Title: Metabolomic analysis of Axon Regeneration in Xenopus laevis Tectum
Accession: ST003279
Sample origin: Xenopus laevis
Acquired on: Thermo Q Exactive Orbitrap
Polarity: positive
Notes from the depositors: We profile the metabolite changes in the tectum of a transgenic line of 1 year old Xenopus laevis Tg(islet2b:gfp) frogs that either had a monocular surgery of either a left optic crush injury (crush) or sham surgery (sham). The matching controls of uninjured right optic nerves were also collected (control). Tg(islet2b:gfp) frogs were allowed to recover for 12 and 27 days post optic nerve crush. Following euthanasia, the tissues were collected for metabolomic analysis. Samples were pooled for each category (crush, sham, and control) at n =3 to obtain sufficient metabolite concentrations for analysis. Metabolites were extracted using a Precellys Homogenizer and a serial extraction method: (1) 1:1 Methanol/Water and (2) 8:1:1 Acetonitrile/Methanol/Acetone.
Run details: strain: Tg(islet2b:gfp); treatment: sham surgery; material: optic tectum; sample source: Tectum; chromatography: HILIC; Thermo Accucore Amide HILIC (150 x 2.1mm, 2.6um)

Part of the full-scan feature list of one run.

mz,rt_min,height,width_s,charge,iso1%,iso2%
122.0810,2.68,3.0e5,18,-,-,-
71.0245,2.70,6.7e5,131,-,-,-
812.5200,2.70,5.0e5,23,1,53,-
273.0833,2.70,1.6e5,20,-,-,-
285.3269,2.70,1.5e5,15,-,-,-
746.5091,2.70,1.3e5,21,1,47,-
100.0871,2.72,8.9e5,21,1,6,-
84.0578,2.72,7.9e5,5,-,-,-
810.5041,2.72,2.2e5,26,1,59,-
88.0953,2.72,1.6e5,34,-,-,-
300.2886,2.72,1.2e5,36,-,-,-
840.5473,2.72,1.1e5,15,1,78,-
83.0561,2.73,2.1e5,6,-,-,-
305.3021,2.77,8.8e5,29,1,13,-
346.3092,2.77,7.3e5,21,-,-,-
344.2266,2.77,5.7e5,22,-,-,-
340.3925,2.77,5.5e5,19,1,24,-
388.2526,2.77,4.8e5,23,1,21,-
839.5393,2.77,4.0e5,22,-,-,-
368.4238,2.77,4.0e5,8,-,-,-
348.3248,2.77,3.5e5,8,-,-,-
88.1124,2.77,3.4e5,4,-,-,-
576.4086,2.77,3.3e5,30,1,37,-
476.3049,2.77,3.2e5,24,-,-,-
620.4347,2.77,2.8e5,15,1,39,-
664.4608,2.77,2.1e5,5,-,-,-
522.3174,2.77,1.8e5,8,-,-,-
698.4217,2.77,1.6e5,8,-,-,-
83.0684,2.77,1.5e5,8,-,-,-
463.3515,2.77,1.1e5,20,-,-,-
103.0948,2.77,1.1e5,31,-,-,-
742.4478,2.77,1.1e5,19,-,-,-
330.1986,2.77,1.0e5,14,-,-,-
748.5252,2.79,9.7e5,24,1,54,-
777.5603,2.79,4.1e5,24,1,19,-
270.3145,2.79,4.0e5,21,-,-,-
432.2789,2.79,3.7e5,28,1,21,-
312.3613,2.79,3.7e5,25,1,17,-
195.1221,2.79,3.5e5,42,-,-,-
282.1901,2.79,2.2e5,14,-,-,-
155.0752,2.79,2.1e5,21,-,-,-
610.3696,2.79,2.0e5,20,1,36,27
340.3199,2.79,1.8e5,10,-,-,-
149.0817,2.79,1.7e5,89,-,-,-
115.1229,2.79,1.7e5,37,-,-,-
708.4867,2.79,1.7e5,5,-,-,-
814.5357,2.79,1.7e5,20,-,-,-
788.5197,2.79,1.1e5,24,-,-,-
608.3830,2.79,1.1e5,27,-,-,-
772.5247,2.79,1.0e5,25,-,-,-
752.5154,2.79,9.8e4,45,-,-,-
134.0807,2.79,9.7e4,8,-,-,-
84.0578,2.80,8.2e5,6,-,-,-
138.1217,2.80,4.4e5,20,-,-,-
179.0751,2.84,2.0e5,19,-,-,-
159.0273,2.84,1.2e5,24,-,-,-
146.1171,2.86,9.7e5,9,-,-,-
282.3145,2.86,8.7e5,8,1,17,-
751.5443,2.86,7.5e5,24,-,-,-
79.9901,2.86,4.6e5,9,-,-,-
301.3283,2.86,4.3e5,20,-,-,-
342.3354,2.86,3.9e5,8,1,22,-
320.2882,2.86,3.8e5,36,-,-,-
532.3825,2.86,3.6e5,21,-,-,-
312.2885,2.86,3.2e5,14,-,-,-
319.2944,2.86,2.4e5,35,-,-,-
296.2937,2.86,2.3e5,15,-,-,-
270.2782,2.86,2.0e5,25,-,-,-
347.3125,2.86,1.9e5,20,-,-,-
564.3570,2.86,1.7e5,17,-,-,-
153.1382,2.86,1.7e5,4,-,-,-
338.2596,2.86,1.6e5,23,-,-,-
330.3143,2.86,1.6e5,8,-,-,-
196.2054,2.86,1.6e5,34,-,-,-
158.1535,2.86,1.6e5,36,-,-,-
368.3510,2.86,1.6e5,24,-,-,-
722.5096,2.86,1.4e5,24,-,-,-
680.4779,2.86,1.3e5,41,-,-,-
175.0012,2.86,1.1e5,31,-,-,-
119.1178,2.86,1.1e5,10,-,-,-
272.2938,2.86,1.1e5,34,-,-,-
779.5756,2.86,1.1e5,18,-,-,-
302.2832,2.86,1.0e5,12,-,-,-
356.3146,2.86,1.0e5,9,-,-,-
152.0814,2.87,5.1e5,45,-,-,-
124.0823,2.87,4.7e5,129,-,-,-
84.9457,2.89,1.2e5,10,-,-,-
233.2004,2.91,4.5e5,25,1,15,-
132.1016,2.91,4.3e5,16,-,-,-
284.3220,2.91,3.2e5,21,-,-,-
118.0861,2.91,2.7e5,30,-,-,-
318.2780,2.91,2.7e5,19,-,-,-
762.5043,2.91,2.5e5,20,-,-,-
726.5412,2.91,2.4e5,19,1,49,-
778.5723,2.91,1.4e5,24,-,-,-
362.3040,2.91,1.3e5,9,-,-,-
87.1001,2.91,1.3e5,15,-,-,-
815.5382,2.91,1.2e5,17,-,-,-
200.2366,2.91,1.0e5,25,-,-,-
349.3282,2.91,9.9e4,16,-,-,-
790.5356,2.92,1.2e6,22,1,48,-
728.5565,2.92,8.9e5,15,1,43,9
776.5573,2.92,7.8e5,23,-,-,-
740.5205,2.92,5.9e5,21,1,46,12
738.5044,2.92,5.6e5,23,1,53,-
752.5576,2.92,4.0e5,19,1,54,22
288.2886,2.92,3.1e5,20,1,19,-
138.0424,2.92,3.0e5,20,-,-,-
83.0565,2.92,3.0e5,10,-,-,-
366.2909,2.92,2.2e5,23,1,32,25
724.5254,2.92,2.1e5,23,-,-,-
263.0880,2.92,1.7e5,12,-,-,-
388.2403,2.92,1.5e5,10,-,-,-
533.3859,2.92,1.2e5,39,-,-,-
110.0713,2.92,9.8e4,31,-,-,-
318.2910,2.94,1.1e6,35,-,-,-
554.2858,2.94,9.0e5,22,-,-,-
228.2678,2.94,6.0e5,31,-,-,-
700.5253,2.94,5.6e5,20,1,46,-
314.3041,2.94,5.0e5,30,-,-,-
313.3201,2.94,4.2e5,31,1,23,-
268.2108,2.94,3.2e5,46,-,-,-
208.1173,2.94,2.9e5,28,-,-,-
286.3094,2.94,2.6e5,21,-,-,-
528.2702,2.94,2.5e5,20,1,27,-
316.3199,2.94,2.3e5,27,-,-,-
320.2937,2.94,2.1e5,12,-,-,-
520.3310,2.94,2.0e5,21,-,-,-
285.3270,2.94,1.9e5,16,-,-,-
242.2833,2.94,1.7e5,22,-,-,-
88.0602,2.94,1.5e5,14,-,-,-
239.1480,2.94,1.3e5,20,-,-,-
111.0553,2.94,1.2e5,28,-,-,-
83.0683,2.94,1.2e5,5,-,-,-
214.2522,2.94,1.1e5,35,-,-,-
376.3561,2.94,9.7e4,24,-,-,-
125.1071,2.96,9.0e5,34,1,8,-
530.2859,2.96,6.5e5,25,1,36,-
271.2734,2.96,5.7e5,29,1,23,-
212.1485,2.96,5.4e5,43,-,-,-
69.0453,2.96,5.4e5,35,-,-,-
136.0502,2.96,4.7e5,131,-,-,-
156.1379,2.96,4.3e5,27,1,11,-
251.1844,2.96,3.5e5,43,-,-,-
702.5419,2.96,2.7e5,17,1,40,-
137.0429,2.96,1.9e5,10,-,-,-
252.1432,2.96,1.9e5,12,-,-,-
763.5076,2.96,1.6e5,19,-,-,-
137.0427,2.96,1.4e5,18,-,-,-
79.0421,2.96,1.4e5,40,-,-,-
107.0604,2.96,9.7e4,144,-,-,-
236.1498,2.98,2.7e5,20,-,-,-
134.0807,2.98,1.8e5,4,-,-,-
81.0462,2.98,1.5e5,20,-,-,-
96.0576,2.98,1.2e5,41,-,-,-
555.2892,2.99,2.8e5,21,1,20,-
82.0421,2.99,1.3e5,134,-,-,-
79.0295,3.01,2.2e5,122,-,-,-
96.0639,3.03,7.8e5,55,-,-,-
120.0555,3.03,3.4e5,138,-,-,-
193.1330,3.03,1.9e5,26,-,-,-
86.0240,3.03,1.2e5,128,-,-,-
100.0395,3.05,2.9e5,142,-,-,-
420.3304,3.05,1.3e5,90,-,-,-
506.2860,3.05,1.0e5,20,-,-,-
72.0813,3.06,5.0e5,104,-,-,-
85.0674,3.08,1.2e5,31,-,-,-
299.3046,3.10,6.6e5,35,-,-,-
124.0867,3.10,2.0e5,29,-,-,-
250.1038,3.10,1.6e5,14,-,-,-
173.1068,3.12,1.0e5,45,-,-,-
348.2091,3.13,8.9e5,16,1,20,-
272.1846,3.13,8.1e5,17,1,16,-
508.3017,3.13,4.4e5,22,1,36,-
258.2782,3.13,4.0e5,26,-,-,-
285.2890,3.13,3.9e5,35,-,-,-
228.2314,3.13,3.8e5,22,-,-,-
480.2704,3.13,3.0e5,21,1,33,-
182.1898,3.13,2.8e5,18,-,-,-
230.2471,3.13,2.0e5,26,-,-,-
599.3880,3.13,1.6e5,30,1,43,-
378.1966,3.13,1.2e5,13,-,-,-
346.2211,3.15,1.6e5,19,-,-,-
482.2859,3.15,1.3e5,14,-,-,-
334.2859,3.15,1.3e5,26,-,-,-
229.2712,3.15,1.2e5,32,-,-,-
94.0654,3.17,2.9e5,70,-,-,-
67.0296,3.17,1.7e5,120,-,-,-
735.5579,3.17,1.6e5,10,-,-,-
83.0594,3.20,9.2e5,10,-,-,-
84.5074,3.20,2.5e5,4,-,-,-
83.0530,3.20,1.3e5,18,-,-,-
81.0438,3.20,1.2e5,21,-,-,-
818.6030,3.22,1.1e6,13,-,-,-
89.6175,3.22,1.0e6,13,-,-,-
792.5875,3.22,9.2e5,13,1,53,-
784.5726,3.22,8.0e5,12,-,-,-
878.5661,3.22,8.0e5,16,1,66,18
794.6036,3.22,7.4e5,17,1,60,-
854.5667,3.22,7.0e5,16,1,64,22
836.6025,3.22,6.1e5,10,1,15,-
146.1171,3.22,5.2e5,6,-,-,-
89.7290,3.22,4.7e5,13,-,-,-
86.9508,3.22,4.1e5,4,-,-,-
852.5504,3.22,3.5e5,15,1,57,-
790.5717,3.22,3.4e5,14,1,58,-
89.6167,3.22,3.4e5,13,-,-,-
830.5666,3.22,3.4e5,10,1,46,-
282.3145,3.22,3.0e5,4,-,-,-
312.2885,3.22,2.4e5,6,-,-,-
700.4526,3.22,2.2e5,38,-,-,-
195.1486,3.22,2.2e5,26,-,-,-
92.5081,3.22,2.1e5,9,-,-,-
81.3930,3.22,2.0e5,5,-,-,-
92.7320,3.22,1.8e5,13,-,-,-
820.6085,3.22,1.7e5,13,-,-,-
828.5501,3.22,1.7e5,5,1,45,-
89.7282,3.22,1.5e5,13,-,-,-
89.8405,3.22,1.3e5,13,-,-,-
315.3076,3.22,1.0e5,29,-,-,-
90.0650,3.22,1.0e5,13,-,-,-
92.6196,3.22,9.7e4,14,-,-,-
778.5354,3.24,7.6e5,18,1,51,-
780.5148,3.24,2.3e5,28,-,-,-
84.7311,3.26,9.9e4,7,-,-,-
772.6189,3.29,8.9e5,27,-,-,-
84.6196,3.29,8.7e5,6,-,-,-
756.5513,3.29,6.0e5,26,1,55,-
819.6063,3.29,5.4e5,14,-,-,-
86.9509,3.29,4.0e5,15,-,-,-
86.7269,3.29,2.7e5,21,-,-,-
754.5352,3.29,2.6e5,25,-,-,-
766.5725,3.29,2.4e5,13,1,64,-
89.8414,3.29,2.2e5,9,-,-,-
87.3987,3.29,1.5e5,5,-,-,-
764.5562,3.29,1.4e5,22,-,-,-
86.9501,3.29,1.4e5,18,-,-,-
806.6054,3.29,1.3e5,13,-,-,-
771.6060,3.29,1.2e5,19,-,-,-
837.6154,3.29,1.1e5,14,-,-,-
142.1222,3.29,1.1e5,31,-,-,-
186.1483,3.29,1.1e5,25,-,-,-
90.0654,3.29,1.1e5,6,-,-,-
796.6097,3.29,1.0e5,23,-,-,-
742.5724,3.31,1.3e5,26,-,-,-
720.5775,3.34,1.9e5,22,-,-,-
760.6112,3.34,1.8e5,14,1,56,-
81.6165,3.34,1.7e5,7,-,-,-
770.6036,3.34,1.6e5,26,-,-,-
89.8414,3.34,1.6e5,9,-,-,-
774.6254,3.34,1.2e5,17,-,-,-
719.5390,3.34,1.1e5,15,-,-,-
81.7290,3.34,1.0e5,19,-,-,-
84.6197,3.41,1.3e6,19,-,-,-
704.5199,3.41,1.2e6,23,1,41,-
81.5052,3.41,1.1e6,23,-,-,-
716.5562,3.41,6.3e5,23,1,46,-
773.6221,3.41,5.0e5,23,-,-,-
82.9550,3.41,4.5e5,23,-,-,-
84.2843,3.41,4.3e5,26,-,-,-
81.6176,3.41,4.2e5,10,-,-,-
84.6190,3.41,3.9e5,19,-,-,-
812.6032,3.41,3.7e5,17,-,-,-
651.4402,3.41,3.6e5,51,-,-,-
81.5045,3.41,3.2e5,23,-,-,-
620.3900,3.41,3.1e5,58,-,-,-
660.4210,3.41,2.9e5,26,-,-,-
648.4213,3.41,2.8e5,25,-,-,-
84.7312,3.41,2.8e5,16,-,-,-
81.6167,3.41,2.3e5,10,-,-,-
740.4840,3.41,2.3e5,21,-,-,-
83.0671,3.41,2.2e5,19,-,-,-
720.5524,3.41,2.0e5,16,1,46,-
634.4054,3.41,1.9e5,18,-,-,-
772.5818,3.41,1.8e5,27,1,47,-
623.4090,3.41,1.8e5,52,-,-,-
814.6296,3.41,1.8e5,5,1,42,-
87.3988,3.41,1.8e5,19,-,-,-
714.4675,3.41,1.7e5,5,1,48,-
690.5407,3.41,1.5e5,23,-,-,-
190.1434,3.41,1.4e5,27,-,-,-
84.2835,3.41,1.4e5,25,-,-,-
781.5177,3.41,1.4e5,21,-,-,-
728.5195,3.41,1.4e5,27,1,62,-
82.9543,3.41,1.3e5,24,-,-,-
774.5982,3.41,1.3e5,21,-,-,-
78.5031,3.41,1.3e5,9,-,-,-
755.5386,3.41,1.2e5,30,-,-,-
83.0652,3.41,1.2e5,10,-,-,-
79.8404,3.41,1.2e5,4,-,-,-
183.1358,3.41,1.1e5,23,-,-,-
524.3330,3.41,1.0e5,25,-,-,-
83.0683,3.50,1.9e5,5,-,-,-
83.0662,3.50,1.7e5,10,-,-,-
81.6176,3.52,3.8e5,4,-,-,-
732.5238,3.52,1.7e5,17,-,-,-
760.5356,3.52,1.1e5,21,-,-,-
80.0499,3.54,4.1e5,93,-,-,-
676.4527,3.54,1.4e5,34,-,-,-
248.2211,3.57,6.8e5,25,1,17,-
167.1537,3.57,4.0e5,4,-,-,-
195.1486,3.57,2.1e5,31,-,-,-
200.1654,3.57,1.7e5,28,-,-,-
464.3119,3.57,1.4e5,15,-,-,-
81.6176,3.59,3.1e5,9,-,-,-
81.6168,3.59,1.8e5,21,-,-,-
902.5720,3.59,1.5e5,10,-,-,-
621.3923,3.59,1.2e5,29,-,-,-
527.2943,3.61,8.2e5,21,-,-,-
440.2661,3.61,1.0e5,53,-,-,-
883.5286,3.61,1.0e5,26,-,-,-
881.5124,3.62,3.1e5,23,-,-,-
503.2943,3.62,2.9e5,26,-,-,-
580.3588,3.62,1.5e5,30,-,-,-
528.3067,3.62,1.2e5,22,-,-,-
84.0670,3.62,1.1e5,34,-,-,-
205.0787,3.64,4.5e5,25,1,12,-
324.1499,3.64,2.8e5,35,-,-,-
133.0757,3.64,2.6e5,29,-,-,-
198.0971,3.64,2.5e5,61,-,-,-
462.3478,3.64,2.4e5,6,-,-,-
316.2106,3.64,2.0e5,15,-,-,-
337.2391,3.64,1.9e5,15,-,-,-
180.0584,3.64,1.6e5,10,-,-,-
298.3457,3.64,1.2e5,16,-,-,-
108.0682,3.64,1.1e5,134,-,-,-
566.3433,3.64,1.1e5,15,-,-,-
200.9959,3.64,1.0e5,13,-,-,-
123.0551,3.68,9.9e4,36,-,-,-
665.4167,3.68,9.9e4,18,2,59,-
502.2909,3.69,1.0e6,25,-,-,-
880.5090,3.69,5.6e5,25,-,-,-
500.2752,3.69,4.0e5,23,-,-,-
480.3067,3.69,2.3e5,27,1,25,-
126.1275,3.69,2.1e5,39,-,-,-
882.5247,3.69,1.7e5,26,-,-,-
528.2973,3.69,1.4e5,17,-,-,-
219.1484,3.74,2.5e5,26,-,-,-
482.3223,3.74,2.4e5,25,-,-,-
703.5723,3.76,2.3e5,23,1,50,-
709.4430,3.76,1.0e5,26,2,87,-
594.3745,3.78,1.3e5,48,-,-,-
501.2787,3.78,1.2e5,37,-,-,-
454.2911,3.80,2.1e5,19,-,-,-
520.3384,3.85,3.2e5,13,1,21,-
83.0564,3.85,2.7e5,8,-,-,-
570.3538,3.85,1.2e5,25,-,-,-
731.4559,3.85,1.2e5,24,-,-,-
210.1482,3.85,1.1e5,37,-,-,-
650.4369,3.87,9.1e5,55,-,-,-
524.3694,3.87,6.3e5,20,1,34,-
836.5403,3.87,3.8e5,31,1,60,14
182.1031,3.87,3.2e5,31,-,-,-
731.6036,3.87,3.0e5,20,1,54,-
678.4684,3.87,1.8e5,21,-,-,-
636.4576,3.87,1.7e5,50,-,-,-
378.1967,3.87,1.5e5,32,-,-,-
236.1499,3.87,1.3e5,23,-,-,-
184.0728,3.87,1.1e5,39,-,-,-
252.1433,3.87,1.0e5,35,-,-,-
542.3222,3.88,8.0e5,22,1,31,-
95.0242,3.88,6.4e5,133,-,-,-
155.1174,3.88,3.5e5,36,-,-,-
171.1486,3.88,2.8e5,29,-,-,-
124.1119,3.88,1.8e5,47,-,-,-
233.1739,3.88,1.7e5,71,-,-,-
343.2942,3.88,1.4e5,24,-,-,-
94.0528,3.88,1.2e5,130,-,-,-
139.0691,3.88,1.2e5,142,-,-,-
687.4293,3.88,1.1e5,18,-,-,-
508.3744,3.88,1.0e5,20,-,-,-
98.0966,3.92,1.7e5,41,-,-,-
100.0759,3.92,1.1e5,80,-,-,-
250.2004,3.94,4.9e5,77,1,14,-
96.0558,3.94,3.7e5,129,-,-,-
83.0680,3.94,1.6e5,9,-,-,-
130.0860,3.94,9.9e4,114,-,-,-
622.4058,3.95,5.0e5,53,-,-,-
148.0963,3.95,2.3e5,36,-,-,-
498.3444,3.95,2.3e5,18,-,-,-
144.1379,3.95,1.5e5,49,-,-,-
143.1175,3.97,3.4e5,27,-,-,-
152.0562,3.97,1.6e5,19,-,-,-
468.3069,3.97,1.5e5,21,-,-,-
226.1277,3.97,1.0e5,46,-,-,-
70.0656,3.99,1.0e5,77,-,-,-
91.1135,4.01,8.9e5,106,-,-,-
101.1075,4.02,1.5e5,40,-,-,-
88.1124,4.04,2.2e5,39,-,-,-
159.1123,4.04,2.0e5,21,-,-,-
317.2788,4.04,1.7e5,15,-,-,-
345.3100,4.04,1.1e5,18,-,-,-
361.3644,4.04,9.7e4,38,-,-,-
125.1071,4.06,8.9e5,66,1,8,-
269.0871,4.06,5.5e5,22,-,-,-
182.1283,4.06,3.5e5,28,-,-,-
170.1283,4.06,2.2e5,26,-,-,-
193.1330,4.06,1.9e5,37,-,-,-
127.1227,4.06,1.7e5,42,-,-,-
315.2632,4.06,1.7e5,17,-,-,-
